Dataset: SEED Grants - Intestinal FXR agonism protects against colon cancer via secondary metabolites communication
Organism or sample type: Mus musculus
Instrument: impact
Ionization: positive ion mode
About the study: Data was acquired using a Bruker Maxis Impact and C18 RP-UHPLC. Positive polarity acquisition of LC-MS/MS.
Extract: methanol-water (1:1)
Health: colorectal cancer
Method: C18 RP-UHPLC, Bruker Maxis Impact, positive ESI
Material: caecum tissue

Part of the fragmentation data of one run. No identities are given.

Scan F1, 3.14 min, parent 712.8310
102.0574/0.16 118.0857/0.37 129.1017/0.43 172.0701/0.16
175.1075/1.00 189.0856/0.16 203.1014/0.39 217.0795/0.34
231.0974/0.31 232.1275/0.31 243.1426/0.14 244.1279/0.31
255.1069/0.15 271.1395/0.23 274.1034/0.25 289.1495/0.39
334.1391/0.16 418.1921/0.21 487.2170/0.14 505.2234/0.41
618.3073/0.14 660.2835/0.31

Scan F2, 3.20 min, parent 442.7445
86.0962/0.18 110.0690/0.16 132.1015/0.15 136.0745/0.16
141.1012/0.30 143.1163/0.10 169.0955/0.32 173.1304/0.18
183.1215/0.10 191.1015/0.13 211.1167/1.00 212.0951/0.13
212.1207/0.14 228.1430/0.27 247.1262/0.11 262.1524/0.15
272.1342/0.55 339.6844/0.10 368.2365/0.24 392.1652/0.14
396.2313/0.45 409.1919/0.59

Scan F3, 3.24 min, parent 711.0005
169.0956/0.34 175.1179/0.25 185.0910/0.16 187.1068/0.21
213.0854/0.33 215.1018/0.68 240.1324/0.28 244.0916/0.18
276.1655/0.39 314.1704/0.23 331.1256/0.16 355.1603/1.00
356.1650/0.18 454.2282/0.18 460.7013/0.86 461.2025/0.38
468.2455/0.23 492.2401/0.54 668.3250/0.16 670.3056/0.23
708.3154/0.55 709.3190/0.17

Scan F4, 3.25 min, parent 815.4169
104.0531/0.17 149.0742/0.14 175.1175/0.15 183.1139/0.10
200.1389/0.15 243.0799/0.15 257.1219/0.10 260.1048/0.61
339.1644/0.09 388.1636/0.72 389.1659/0.15 389.2498/0.10
459.2369/0.10 487.2350/0.19 598.3204/0.10 615.3452/0.69
616.3472/0.21 682.3535/0.10 743.3995/0.20 744.4070/0.11
813.3984/1.00 815.4079/0.26

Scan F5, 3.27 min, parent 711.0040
169.0963/0.42 185.0919/0.33 201.1212/0.23 203.0675/0.19
213.0885/0.24 215.1019/0.75 240.1365/0.26 244.0932/0.21
276.1635/0.44 314.1704/0.35 334.1786/0.23 355.1616/1.00
356.1665/0.22 460.7055/0.84 461.1999/0.25 468.2483/0.41
492.2422/0.30 555.2737/0.20 668.3302/0.24 670.3149/0.24
708.3196/0.54 709.3926/0.84

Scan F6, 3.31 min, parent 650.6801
129.1015/0.19 136.0764/0.78 165.0554/0.20 181.1299/0.14
182.0811/0.96 193.0951/0.21 195.1114/0.14 202.0813/0.30
213.1230/0.18 214.0814/0.16 231.1084/0.14 239.1015/0.60
259.1017/0.19 360.2164/0.19 387.1891/0.26 408.7465/0.18
440.1870/0.14 457.2663/0.23 457.7691/0.21 553.3063/1.00
553.8090/0.46 601.8364/0.17

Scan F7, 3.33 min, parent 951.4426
120.0797/0.17 187.0689/0.22 256.0922/0.15 274.1035/0.24
289.1493/0.28 330.1720/0.15 334.1378/0.77 335.1443/0.16
385.1277/0.18 418.1943/0.30 447.2235/0.29 505.2224/0.57
506.2462/0.16 534.2506/0.34 618.3083/0.17 663.3018/0.23
720.3100/0.21 721.3288/0.15 765.3749/0.15 777.3346/0.17
834.3686/0.17 951.4409/1.00

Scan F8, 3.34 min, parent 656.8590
183.1128/0.20 183.1477/0.34 200.1380/1.00 201.1413/0.11
211.1055/0.33 211.1425/0.39 228.1326/0.84 234.1457/0.18
240.1324/0.31 282.1473/0.12 299.1699/0.29 310.2113/0.13
344.1451/0.16 344.1901/0.11 345.1778/0.15 362.2027/0.16
439.2515/0.10 461.2724/0.11 507.7740/0.25 508.2771/0.13
554.2817/0.28 576.2955/0.11

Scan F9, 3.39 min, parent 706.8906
101.0757/0.07 129.1000/0.12 187.1432/0.89 188.1431/0.07
201.1225/0.08 215.1408/0.17 240.1319/0.08 247.1318/0.11
272.1595/0.10 401.1999/0.07 411.2260/0.07 506.7899/0.13
519.3080/0.07 534.2815/0.10 582.3226/0.07 599.8236/0.15
600.3345/0.10 641.3427/0.10 641.8501/0.08 642.3497/0.08
644.0127/0.10 706.8873/1.00

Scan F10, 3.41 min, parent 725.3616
169.1323/0.17 173.1284/0.07 197.1267/0.08 201.1209/0.05
280.1641/0.03 306.1569/0.14 551.2700/0.03 559.7853/0.09
560.2812/0.04 560.7889/0.04 603.2934/0.04 616.7881/0.04
617.2830/0.05 625.3041/0.11 625.8021/0.09 626.2994/0.04
659.8397/0.23 660.3372/0.11 660.8431/0.06 669.3266/0.04
716.8554/0.03 725.3600/1.00

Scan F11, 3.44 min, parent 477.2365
104.0536/0.13 114.0949/0.11 120.0820/0.23 129.1018/1.00
153.1015/0.16 157.1325/0.12 159.0919/0.13 159.1131/0.14
175.1212/0.10 181.1316/0.15 186.1254/0.11 201.1089/0.11
210.1692/0.10 221.0966/0.12 229.0996/0.11 233.0955/0.11
267.1288/0.20 281.1037/0.16 325.2292/0.12 378.1490/0.17
380.1917/0.12 414.2712/0.31

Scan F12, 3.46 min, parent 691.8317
110.0717/0.35 120.0798/0.25 134.0440/0.23 147.0744/0.29
173.1274/0.22 201.1217/0.22 203.0638/0.20 209.1376/0.32
221.0755/1.00 235.1084/0.30 237.1327/0.36 258.1389/0.33
263.1338/0.19 290.0949/0.20 301.1844/0.20 308.1052/0.30
329.1860/0.22 466.2363/0.27 565.3138/0.30 579.3199/0.48
580.3237/0.23 678.3976/0.33

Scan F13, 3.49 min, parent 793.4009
199.1055/0.09 227.1022/0.14 233.1468/0.11 254.1575/0.11
260.1043/0.17 263.1371/1.00 264.1415/0.15 350.1691/0.14
370.1971/0.13 388.1634/0.20 443.7314/0.09 452.7350/0.23
453.2355/0.17 459.2429/0.20 527.3105/0.13 555.3007/0.18
614.3398/0.29 615.3403/0.11 624.3284/0.16 625.3235/0.10
642.3345/0.99 643.3364/0.31

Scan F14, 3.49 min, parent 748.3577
104.0533/0.18 149.0729/0.29 199.1077/0.36 200.1358/0.11
227.1022/0.59 228.1037/0.10 233.1483/0.40 240.0958/0.11
243.0784/0.13 257.1216/0.19 260.1057/0.63 310.1411/0.11
328.1512/0.47 339.1653/0.13 357.1760/0.11 388.1641/0.48
441.2323/0.25 459.2437/1.00 460.2490/0.24 481.2266/0.27
487.2307/0.18 687.3155/0.12

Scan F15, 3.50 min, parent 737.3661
149.0727/0.13 199.1066/0.46 227.1020/0.99 228.1309/0.10
231.0964/0.10 233.1485/0.51 257.1237/0.13 260.1060/0.44
300.1536/0.10 310.1372/0.12 328.1493/0.48 329.1534/0.11
339.1645/0.12 344.1808/0.11 357.1743/0.15 388.1646/0.49
389.1691/0.11 441.2330/0.30 459.2429/1.00 460.2452/0.26
487.2329/0.18 687.3137/0.12

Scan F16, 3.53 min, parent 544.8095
101.0718/0.04 142.1223/0.04 143.1179/0.05 157.0967/0.04
158.0915/0.03 169.1324/0.04 175.1188/0.09 183.1481/0.10
185.0908/0.04 187.1431/1.00 188.1459/0.10 211.1431/0.07
215.1377/0.26 216.1388/0.03 219.0783/0.03 259.1389/0.08
268.1642/0.12 276.1649/0.04 328.7056/0.05 353.2533/0.05
355.1971/0.05 446.2710/0.10

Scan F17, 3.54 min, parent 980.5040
201.1220/0.08 246.1419/0.09 259.1010/0.08 278.1096/0.14
422.1678/0.08 519.1821/0.09 537.2648/0.15 554.2941/0.10
555.2753/0.11 572.3043/0.11 605.2569/0.08 667.2999/0.08
690.3412/0.08 717.3578/0.12 718.3503/0.15 735.3652/0.15
736.3624/0.07 780.3860/0.08 832.3879/0.11 849.4152/0.09
963.4844/0.08 980.5027/1.00

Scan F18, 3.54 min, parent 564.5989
110.0714/0.29 120.0821/0.21 136.0748/0.47 166.0584/0.10
183.1136/0.11 192.0998/0.10 193.0985/0.10 207.1238/0.19
235.1163/0.39 237.1225/1.00 238.1272/0.12 257.1403/0.09
265.1176/0.19 282.1195/0.09 285.1318/0.10 362.1595/0.09
375.1829/0.09 382.1855/0.14 400.1542/0.14 425.1850/0.10
497.2148/0.10 499.2268/0.09

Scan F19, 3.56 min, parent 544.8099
86.0973/0.03 101.0712/0.04 104.0526/0.04 143.1167/0.05
157.0959/0.05 158.0928/0.03 169.1324/0.04 175.1187/0.08
183.1468/0.12 187.1431/1.00 188.1466/0.11 211.1427/0.05
215.1378/0.26 216.1377/0.04 217.1351/0.04 259.1388/0.08
268.1650/0.15 276.1680/0.03 353.2529/0.06 355.1968/0.06
429.2409/0.04 446.2717/0.10

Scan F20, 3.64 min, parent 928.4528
136.0751/1.00 157.1344/0.16 181.0965/0.28 185.1263/0.23
272.1701/0.69 292.1290/0.97 348.1914/0.28 363.1674/0.29
383.1536/0.18 400.2305/0.26 476.2469/0.27 528.2913/0.16
547.2839/0.30 675.3524/0.33 676.3306/0.22 747.3679/0.25
790.3825/0.22 836.3824/0.18 861.4180/0.35 862.4230/0.20
894.4304/0.16 928.4471/0.27

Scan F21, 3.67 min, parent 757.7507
143.1167/0.97 171.1112/1.00 187.1091/0.15 200.1381/0.21
201.0833/0.21 215.0980/0.19 229.1171/0.26 270.1040/0.15
284.1936/0.23 286.1388/0.28 300.1557/0.15 302.1327/0.16
328.1871/0.42 371.1551/0.17 399.2236/0.76 400.2213/0.25
470.2582/0.17 470.2981/0.18 498.2930/0.21 530.3401/0.29
643.4231/0.29 736.4117/0.20

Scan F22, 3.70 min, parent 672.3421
105.0676/0.18 120.0816/0.15 129.1024/0.16 141.1004/0.09
159.0896/0.12 175.1170/0.15 181.0585/0.22 188.1003/0.11
199.0717/0.13 199.1038/0.10 213.0852/0.10 216.0967/1.00
227.1000/0.14 242.1485/0.20 249.1208/0.11 258.1073/0.10
306.1561/0.20 324.1552/0.10 517.7809/0.10 596.2445/0.10
630.8217/0.11 649.3353/0.12

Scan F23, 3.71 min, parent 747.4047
141.0978/0.17 147.0786/0.17 169.0985/0.13 183.1107/0.13
183.1508/0.27 200.1380/0.81 201.1466/0.17 211.1108/0.26
211.1437/0.46 213.1606/0.12 228.1344/1.00 229.1263/0.12
282.1447/0.29 282.1841/0.14 299.1737/0.28 310.2104/0.12
344.1432/0.13 367.0197/0.16 412.1991/0.16 554.2792/0.16
555.2854/0.12 648.3500/0.13

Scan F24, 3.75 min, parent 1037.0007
157.1310/0.13 185.1284/0.16 232.1400/0.27 242.1493/0.42
286.1375/0.09 327.2375/0.14 355.2371/0.08 361.1817/0.25
399.2214/0.07 415.1826/0.07 460.2501/0.14 470.2623/0.13
486.2192/0.10 561.2993/0.18 599.3012/0.11 672.2847/0.10
674.3822/0.10 757.3716/0.10 785.3676/0.44 786.3728/0.13
789.4088/0.08 1036.9994/1.00

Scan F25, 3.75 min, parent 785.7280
129.0998/0.17 136.0775/0.11 175.1197/0.21 222.0930/0.29
227.0995/0.18 267.1150/1.00 268.1201/0.17 282.1822/0.13
293.1110/0.24 295.1089/0.30 355.1964/0.22 406.1952/0.12
424.1518/0.46 425.1533/0.11 537.2364/0.12 581.2662/0.12
584.3030/0.11 608.2798/0.12 682.3142/0.17 752.3840/0.10
769.3452/0.50 770.3448/0.11

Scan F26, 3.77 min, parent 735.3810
120.0797/0.28 129.1022/1.00 183.1479/0.38 203.1021/0.31
211.1425/0.27 219.1310/0.22 229.0905/0.15 231.0964/0.36
233.1635/0.64 242.1855/0.34 261.1589/0.25 286.1163/0.18
339.2387/0.84 347.2266/0.47 355.1233/0.16 452.3198/0.45
472.1793/0.16 545.2192/0.17 557.3650/0.66 558.3678/0.28
628.4036/0.16 732.3297/0.31

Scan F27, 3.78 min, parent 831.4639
183.1484/0.21 185.0934/0.14 211.1420/0.29 245.1295/0.13
268.1635/0.54 280.1627/0.13 298.1766/0.14 353.2538/0.38
355.1935/0.26 381.2499/0.40 440.2843/0.16 468.2818/0.27
500.3084/1.00 501.3079/0.26 587.3428/0.34 588.3484/0.13
599.3248/0.30 600.3257/0.14 694.3972/0.15 712.4116/0.38
713.4018/0.22 831.4670/0.61

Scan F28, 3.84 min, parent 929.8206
215.1373/0.11 272.1701/0.52 273.1738/0.13 299.2210/0.16
327.2120/1.00 328.2140/0.16 371.2397/0.23 381.2507/0.14
500.3084/0.56 511.2622/0.38 511.7661/0.14 541.3455/0.25
546.7822/0.16 611.3043/0.24 619.8398/0.29 620.3401/0.25
620.8450/0.11 718.3464/0.18 718.8502/0.15 774.8915/0.15
775.3911/0.15 813.4536/0.29

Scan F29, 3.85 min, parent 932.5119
183.1481/0.08 187.1429/0.10 211.1429/0.10 215.1379/0.19
268.1645/0.20 346.1793/0.08 353.2529/0.15 355.1970/0.10
381.2486/0.29 433.2104/0.15 468.2806/0.13 500.3067/1.00
501.3097/0.26 587.3392/0.29 599.3214/0.09 643.3464/0.12
682.3588/0.12 700.3687/0.20 795.4410/0.15 813.4529/0.45
814.4559/0.20 932.5103/0.99

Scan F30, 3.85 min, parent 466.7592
86.0976/0.09 102.0560/0.06 120.0662/0.10 143.1165/0.13
157.0964/0.07 183.1483/0.44 185.0904/0.10 187.1435/1.00
188.1472/0.09 211.1433/0.22 215.1378/0.47 216.1404/0.07
219.0780/0.14 268.1645/0.34 272.1591/0.07 280.1640/0.09
346.1783/0.08 351.2031/0.10 353.2535/0.08 355.1951/0.09
369.2117/0.09 433.2070/0.08

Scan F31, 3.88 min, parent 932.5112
183.1480/0.12 187.1423/0.13 211.1424/0.11 215.1380/0.23
216.0973/0.09 268.1647/0.27 346.1781/0.09 353.2546/0.20
355.1960/0.12 381.2480/0.32 433.2099/0.14 468.2802/0.14
500.3070/1.00 501.3085/0.24 587.3389/0.27 643.3490/0.12
682.3609/0.10 700.3690/0.20 795.4440/0.13 813.4538/0.35
814.4553/0.15 932.5098/0.69

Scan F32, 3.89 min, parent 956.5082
101.0706/0.05 159.0740/0.05 223.1546/0.06 246.1431/0.07
247.1400/0.05 251.1489/0.05 315.1316/0.22 428.2170/0.10
537.2729/0.08 565.2725/0.16 566.2633/0.04 678.3550/0.16
679.3597/0.11 751.9191/0.05 752.4022/0.08 752.8986/0.05
834.4398/0.04 853.4363/0.05 910.4593/0.06 947.4941/0.06
954.4921/1.00 956.5038/0.79

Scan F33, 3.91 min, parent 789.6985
120.0793/1.00 121.0878/0.23 136.0751/0.27 173.1268/0.31
175.1193/0.45 198.1206/0.24 201.1231/0.36 207.1126/0.47
217.0833/0.31 226.1174/0.61 235.1056/0.23 263.1015/0.23
303.2114/0.47 341.1430/0.47 350.1344/0.52 351.1371/0.24
432.2589/0.42 463.2188/0.40 547.2858/0.31 635.2935/0.44
635.6219/0.26 660.3650/0.33

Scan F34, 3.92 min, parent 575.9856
110.0719/0.35 120.0796/0.15 130.0979/0.11 136.0748/1.00
137.0767/0.14 173.1261/0.43 175.1131/0.11 196.1427/0.16
197.1286/0.12 214.1526/0.23 215.1388/0.11 223.1521/0.22
242.1505/0.10 251.1475/0.25 254.1587/0.16 259.1082/0.15
361.1907/0.13 362.1808/0.26 363.1813/0.12 379.2043/0.14
380.1838/0.13 454.2733/0.11

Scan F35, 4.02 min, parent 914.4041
120.0799/0.20 187.0918/0.18 217.0851/0.18 235.1041/0.24
236.1078/0.15 258.1241/1.00 259.1246/0.17 288.1165/0.34
364.1508/0.30 405.1852/0.16 435.1909/0.34 474.2104/0.26
545.2360/0.18 603.2701/0.19 621.2687/0.32 647.2935/0.16
664.2993/0.15 674.2856/0.19 692.3012/0.31 693.3110/0.28
811.3722/0.15 914.4103/0.37

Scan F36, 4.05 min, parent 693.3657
101.0717/0.07 129.1030/0.07 141.1021/0.04 147.1109/0.08
169.0968/0.06 173.1275/1.00 174.1300/0.07 183.1474/0.22
201.1216/0.51 202.1276/0.04 211.1448/0.22 215.1347/0.05
258.1067/0.04 258.1432/0.13 278.1539/0.11 294.1794/0.11
312.1909/0.18 389.1856/0.06 406.2102/0.05 553.2782/0.06
625.3320/0.05 625.5719/0.05

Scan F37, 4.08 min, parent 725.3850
102.0565/0.07 129.1014/0.24 136.0742/0.08 141.1015/0.07
169.0960/0.10 173.1266/1.00 174.1287/0.08 183.1488/0.22
189.1223/0.07 201.1214/0.45 211.1458/0.17 228.1367/0.09
237.1316/0.12 258.1086/0.07 258.1435/0.11 272.1638/0.07
275.2037/0.10 312.1921/0.19 393.2398/0.07 657.3536/0.08
657.6109/0.07 657.8476/0.14

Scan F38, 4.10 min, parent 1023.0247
129.1001/0.35 172.1045/0.21 187.1041/0.22 211.1431/0.20
215.0989/0.74 257.1196/0.22 282.1758/0.28 283.1340/0.73
284.1381/0.22 328.1840/0.31 411.1943/1.00 412.1964/0.19
541.2539/0.20 569.3284/0.31 738.3715/0.31 760.8735/0.18
940.7316/0.27 940.9750/0.60 941.2324/0.38 941.4766/0.55
941.7307/0.28 1023.0262/0.43

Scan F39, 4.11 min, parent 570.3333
104.1072/0.17 105.1095/0.03 124.9988/0.04 129.0995/0.03
184.0692/1.00 185.0758/0.04 412.2046/0.14 534.3065/0.03
552.3289/0.11 553.3276/0.09 554.2448/0.04 570.3311/0.04

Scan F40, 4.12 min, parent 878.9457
120.0807/0.14 136.0736/0.45 173.1262/0.26 201.1183/0.17
212.0899/0.11 229.1150/0.12 246.1418/0.31 278.1106/0.26
334.1859/0.15 362.1771/0.71 363.1801/0.17 481.2497/0.22
509.2442/0.32 510.2462/0.12 674.8493/0.14 675.3474/0.25
756.8762/0.17 813.4086/0.14 813.8964/0.24 814.3962/0.16
814.8973/0.18 878.9442/1.00

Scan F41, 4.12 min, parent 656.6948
110.0710/0.24 120.0780/0.24 129.1018/0.41 136.0750/0.70
159.0900/0.24 183.1454/0.67 201.1195/0.72 207.1161/0.28
211.1406/0.49 226.1285/0.27 226.1526/1.00 230.1109/0.38
244.0879/0.50 325.1862/0.44 357.1769/0.24 358.1626/0.24
389.2168/0.31 454.2241/0.62 486.3013/0.69 487.2963/0.27
550.2733/0.25 567.3101/0.41

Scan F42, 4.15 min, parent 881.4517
120.0799/0.32 150.0577/0.14 165.1008/0.08 169.0964/0.09
173.1268/0.92 174.1298/0.09 183.1480/0.24 201.1215/1.00
202.1242/0.09 211.1426/0.16 260.1040/0.34 261.0889/0.37
272.1590/0.23 276.1324/0.25 278.1143/0.28 294.1795/0.17
312.1887/0.24 362.1815/0.15 408.1564/0.10 425.1822/0.10
878.9490/0.12 879.4529/0.16

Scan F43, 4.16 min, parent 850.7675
129.1011/0.08 201.1216/1.00 202.1246/0.12 215.1365/0.07
228.0975/0.09 229.1160/0.31 243.1317/0.08 246.1064/0.12
262.1384/0.11 312.1543/0.06 316.1482/0.09 330.1637/0.06
341.1802/0.15 373.1712/0.08 454.2612/0.06 456.2056/0.08
474.2158/0.08 569.2881/0.05 817.4221/0.15 817.9240/0.13
818.4229/0.06 850.7686/0.63

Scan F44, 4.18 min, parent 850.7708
129.1018/0.08 187.1433/0.06 201.1216/1.00 202.1250/0.09
215.1369/0.06 228.0958/0.08 229.1172/0.33 243.1326/0.08
246.1068/0.12 262.1393/0.11 312.1539/0.05 316.1484/0.05
330.1657/0.05 341.1797/0.17 373.1693/0.08 391.1782/0.06
454.2645/0.07 456.2076/0.10 474.2178/0.08 817.4229/0.14
817.9229/0.12 850.7700/0.48

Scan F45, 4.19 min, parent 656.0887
86.0973/0.06 129.1014/0.17 141.1007/0.06 156.1006/0.06
183.1110/0.07 187.1430/0.13 200.1019/0.05 201.1221/1.00
202.1252/0.11 215.1373/0.07 218.1487/0.07 226.1172/0.07
228.0965/0.11 229.1170/0.11 243.1323/0.08 244.1274/0.11
246.1057/0.13 313.1851/0.06 330.1654/0.05 333.1737/0.05
341.1795/0.19 454.2633/0.08

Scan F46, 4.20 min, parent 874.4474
129.1017/0.14 201.1214/1.00 202.1243/0.10 218.1469/0.09
228.0957/0.07 229.1165/0.35 244.1283/0.08 246.1069/0.11
312.1539/0.06 316.1473/0.09 333.1737/0.09 341.1798/0.17
355.1582/0.06 454.2624/0.06 456.2071/0.10 474.2176/0.10
569.2888/0.06 798.4079/0.05 852.9400/0.15 853.4381/0.14
853.9425/0.06 874.4466/0.89

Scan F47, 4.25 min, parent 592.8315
129.1012/0.51 136.0748/0.31 183.1478/1.00 184.1503/0.11
207.1117/0.16 211.1423/0.84 212.1448/0.11 217.1352/0.28
226.1526/0.78 235.1057/0.12 249.1571/0.14 257.1955/0.13
261.1540/0.31 282.1796/0.50 325.1855/0.15 354.2480/0.24
389.2499/0.13 401.2300/0.30 417.2478/0.11 445.2430/0.19
486.3008/0.47 487.3050/0.12

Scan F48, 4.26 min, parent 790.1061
129.1025/0.43 136.0743/0.21 183.1469/0.82 211.1436/0.71
226.1531/0.76 261.1547/0.45 282.1792/0.74 341.1772/0.19
354.2501/0.50 401.2341/0.19 427.7258/0.61 428.2268/0.21
445.2422/0.25 484.2695/0.35 486.3023/1.00 487.3016/0.28
589.3363/0.22 601.3260/0.19 644.3425/0.50 644.8483/0.56
730.3663/0.29 790.1055/0.91

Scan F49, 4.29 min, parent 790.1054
129.1007/0.33 136.0746/0.26 159.0903/0.23 183.1469/0.65
211.1424/0.67 226.1525/0.86 261.1537/0.44 282.1796/0.56
354.2476/0.35 427.7280/0.45 445.2417/0.26 484.2702/0.27
486.3014/1.00 487.3030/0.24 644.3488/0.37 644.8441/0.39
704.4398/0.25 723.3813/0.22 723.8733/0.27 730.3736/0.38
732.4355/0.46 790.1028/0.78

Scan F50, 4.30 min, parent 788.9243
129.1006/0.34 159.0897/0.26 183.1470/0.71 211.1426/0.76
226.1531/0.69 261.1524/0.66 282.1782/0.69 354.2477/0.43
427.7296/0.54 428.2273/0.26 445.2418/0.25 484.2696/0.32
486.3016/1.00 487.3047/0.23 506.2678/0.24 540.8126/0.27
601.3279/0.19 644.3450/0.37 644.8444/0.25 730.3694/0.34
732.4398/0.47 733.4380/0.21

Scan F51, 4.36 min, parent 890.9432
120.0816/0.64 129.0998/0.18 145.0953/0.20 159.0933/0.19
173.0912/0.23 187.1424/0.68 188.0692/0.19 215.1370/0.41
219.1474/0.24 247.1452/0.26 249.1216/0.43 267.1331/1.00
268.1382/0.19 272.1599/0.48 658.3205/0.49 658.8235/0.45
659.3243/0.27 707.8482/0.37 708.3489/0.18 757.3997/0.18
757.8849/0.34 890.9441/0.25

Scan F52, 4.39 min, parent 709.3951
129.1027/0.09 136.0750/0.16 147.1131/0.09 183.1480/0.51
211.1426/0.50 217.1357/0.11 226.1534/0.15 235.1049/0.12
244.1643/1.00 245.1673/0.14 249.1572/0.13 282.1800/0.40
348.1917/0.10 401.2330/0.16 417.2469/0.15 427.7299/0.25
428.2301/0.12 445.2418/0.18 488.2307/0.10 523.2809/0.21
523.7841/0.13 601.3180/0.12

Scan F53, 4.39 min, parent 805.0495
110.0721/0.19 120.0795/0.19 167.0916/0.09 171.1117/0.36
185.0910/0.10 199.1051/0.52 217.1328/0.10 221.1123/0.19
282.1403/0.29 300.1523/0.22 309.1271/0.10 318.1651/1.00
319.1674/0.15 337.1942/0.21 338.1892/0.08 365.1934/0.15
380.1661/0.10 422.2104/0.16 465.2402/0.12 493.2535/0.11
622.2888/0.12 793.0430/0.09

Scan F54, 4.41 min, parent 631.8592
86.0986/0.30 102.0553/0.21 110.0726/0.40 129.1030/0.51
136.0747/0.37 183.1472/0.96 184.0733/0.24 207.1117/0.28
211.1430/1.00 217.1366/0.27 226.1534/0.33 249.1561/0.27
282.1790/0.73 321.7059/0.27 322.2014/0.29 345.1390/0.23
417.2515/0.32 582.3268/0.24 583.3665/0.25 617.3304/0.41
617.8283/0.26 625.3777/0.22

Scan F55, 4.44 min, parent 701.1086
86.0986/0.21 110.0698/0.23 120.0808/1.00 129.1031/0.29
173.1269/0.80 184.0708/0.33 201.1234/0.56 217.1373/0.22
254.1230/0.55 263.1038/0.27 271.1477/0.49 276.1345/0.21
277.1164/0.26 287.0975/0.25 376.1854/0.27 384.2352/0.68
390.2033/0.22 549.2465/0.30 610.3309/0.38 615.3433/0.31
615.8400/0.38 672.3826/0.35

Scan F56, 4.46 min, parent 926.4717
120.0787/0.19 121.0835/0.08 148.0022/0.11 187.1455/0.30
191.1018/0.17 221.1312/0.10 249.1180/0.21 300.1149/0.08
338.1691/0.14 413.2753/0.08 419.2247/0.08 560.2578/0.14
658.3160/0.08 659.3132/0.08 707.8496/0.08 757.8868/0.11
844.3810/0.10 917.4849/0.08 922.0285/0.19 922.4571/0.12
923.0114/1.00 923.9995/0.20

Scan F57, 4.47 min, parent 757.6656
86.0972/0.13 129.1013/0.56 136.0751/0.68 171.1481/0.64
183.1483/0.42 199.1423/0.43 207.1110/0.15 211.1436/0.44
226.1535/1.00 244.1284/0.16 249.1581/0.16 261.1555/0.40
282.1785/0.31 286.1744/0.17 341.1847/0.14 354.2478/0.33
469.2749/0.19 486.3020/0.84 487.3035/0.21 601.3273/0.18
730.3760/0.28 757.6653/0.49

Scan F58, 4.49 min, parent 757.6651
129.1012/0.63 136.0751/0.77 171.1481/0.78 183.1472/0.55
199.1424/0.44 211.1418/0.46 226.1533/1.00 227.1569/0.15
244.1283/0.14 249.1579/0.17 257.1958/0.17 261.1538/0.53
282.1798/0.33 286.1745/0.21 354.2485/0.46 389.2493/0.14
469.2769/0.16 486.3007/1.00 487.3058/0.21 601.3273/0.14
730.3693/0.35 757.6645/0.45

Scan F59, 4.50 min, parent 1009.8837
129.1036/0.11 171.1483/0.38 183.1486/0.08 199.1429/0.08
211.1435/0.09 226.1529/0.23 261.1544/0.14 282.1781/0.09
286.1746/0.09 354.2475/0.12 486.3023/0.39 487.3039/0.09
644.3503/0.11 644.8475/0.07 757.4008/0.07 813.9390/0.07
814.4398/0.07 870.4805/0.14 870.9855/0.07 871.4747/0.11
966.1950/0.07 1009.8817/1.00

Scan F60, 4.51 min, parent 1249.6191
120.0780/0.15 138.0555/0.28 186.0732/0.30 204.0873/0.36
258.1432/0.50 290.0807/0.25 317.1449/0.15 366.1363/0.45
386.1643/0.18 426.2311/0.46 427.2307/0.18 481.2408/0.19
499.2504/0.34 517.2604/0.26 554.3223/0.33 598.3241/0.23
616.3239/0.25 683.3676/0.21 684.3736/0.19 812.4084/0.23
877.4537/0.23 1249.6122/1.00

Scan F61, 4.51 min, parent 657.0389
102.0546/0.06 110.0717/0.09 129.1012/0.11 136.0784/0.07
171.1512/0.15 183.1475/0.09 191.0872/0.08 199.1401/0.23
201.1182/0.07 226.1185/0.06 229.1207/0.06 229.1523/1.00
230.1113/0.05 230.1546/0.11 243.1377/0.06 244.1248/0.05
261.1512/0.05 268.1695/0.07 286.1790/0.09 337.1990/0.05
454.2341/0.05 601.3215/0.06

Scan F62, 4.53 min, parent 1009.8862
129.1026/0.12 171.1485/0.23 183.1498/0.16 199.1432/0.16
211.1411/0.13 226.1522/0.33 261.1562/0.13 268.1646/0.10
282.1805/0.09 286.1758/0.10 354.2472/0.09 445.2399/0.08
486.3004/0.61 487.3039/0.12 500.3013/0.14 644.3521/0.15
644.8519/0.12 814.4418/0.08 870.4776/0.16 870.9820/0.21
895.9470/0.08 1009.8842/1.00

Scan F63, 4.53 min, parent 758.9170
129.1012/0.48 136.0748/0.80 171.1480/0.69 183.1479/0.45
199.1432/0.38 211.1433/0.48 226.1531/1.00 244.1268/0.15
249.1577/0.23 257.1966/0.13 261.1538/0.50 282.1796/0.39
286.1737/0.21 354.2490/0.38 469.2753/0.18 486.3029/0.93
487.3057/0.30 601.3307/0.19 658.3278/0.15 730.3691/0.43
731.3734/0.18 757.4028/0.52
